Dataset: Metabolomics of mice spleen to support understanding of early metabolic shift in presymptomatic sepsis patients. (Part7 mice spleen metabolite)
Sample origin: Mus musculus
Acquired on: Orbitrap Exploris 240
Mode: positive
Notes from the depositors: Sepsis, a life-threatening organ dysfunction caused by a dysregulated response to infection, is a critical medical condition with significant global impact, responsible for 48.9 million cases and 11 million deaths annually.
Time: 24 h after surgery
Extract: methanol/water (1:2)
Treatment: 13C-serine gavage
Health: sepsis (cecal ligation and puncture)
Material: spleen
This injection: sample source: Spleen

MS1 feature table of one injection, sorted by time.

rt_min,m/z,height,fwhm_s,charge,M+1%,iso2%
5.87,303.064,8.6e5,3,-,-,-
5.87,401.287,8.5e5,3,-,-,-
5.87,459.190,7.4e5,3,-,-,-
5.87,459.748,4.8e5,2,-,-,-
5.87,655.575,3.6e5,3,-,-,-
5.87,344.182,3.5e5,4,-,-,-
5.87,217.118,3.3e5,3,-,-,-
5.87,590.321,3.2e5,2,-,-,-
5.88,435.281,1.4e6,3,1,19,-
5.88,290.171,1.1e6,3,-,-,-
5.88,215.139,8.8e5,3,-,-,-
5.88,585.851,7.8e5,3,2,79,-
5.88,531.774,7.8e5,3,-,-,-
5.88,502.299,4.9e5,2,-,-,-
5.88,235.111,4.5e5,3,-,-,-
5.88,300.217,4.3e5,3,-,-,-
5.88,655.687,3.7e5,3,-,-,-
5.89,255.131,2.6e6,3,1,10,-
5.89,306.145,2.1e6,3,-,-,-
5.89,384.772,1.4e6,3,2,46,-
5.89,502.258,5.1e5,3,-,-,-
5.89,312.153,4.9e5,3,-,-,-
5.89,256.850,4.7e5,2,-,-,-
5.89,312.192,4.1e5,3,-,-,-
5.89,187.144,3.8e5,3,-,-,-
5.90,424.699,3.3e6,3,2,45,-
5.90,547.809,1.4e6,3,2,58,-
5.90,381.211,1.3e6,3,-,-,-
5.90,544.323,1.2e6,3,2,55,-
5.90,438.255,6.2e5,3,2,43,-
5.90,300.192,4.9e5,5,-,-,-
5.90,415.255,3.3e5,3,-,-,-
5.90,604.684,3.0e5,3,-,-,-
5.91,281.099,2.4e6,3,1,12,10
5.91,792.249,2.1e6,4,1,9,-
5.91,792.048,1.9e6,4,1,17,-
5.91,660.376,1.7e6,3,-,-,-
5.91,792.449,1.6e6,3,-,-,-
5.91,594.026,1.6e6,3,3,92,-
5.91,320.124,1.5e6,3,1,16,-
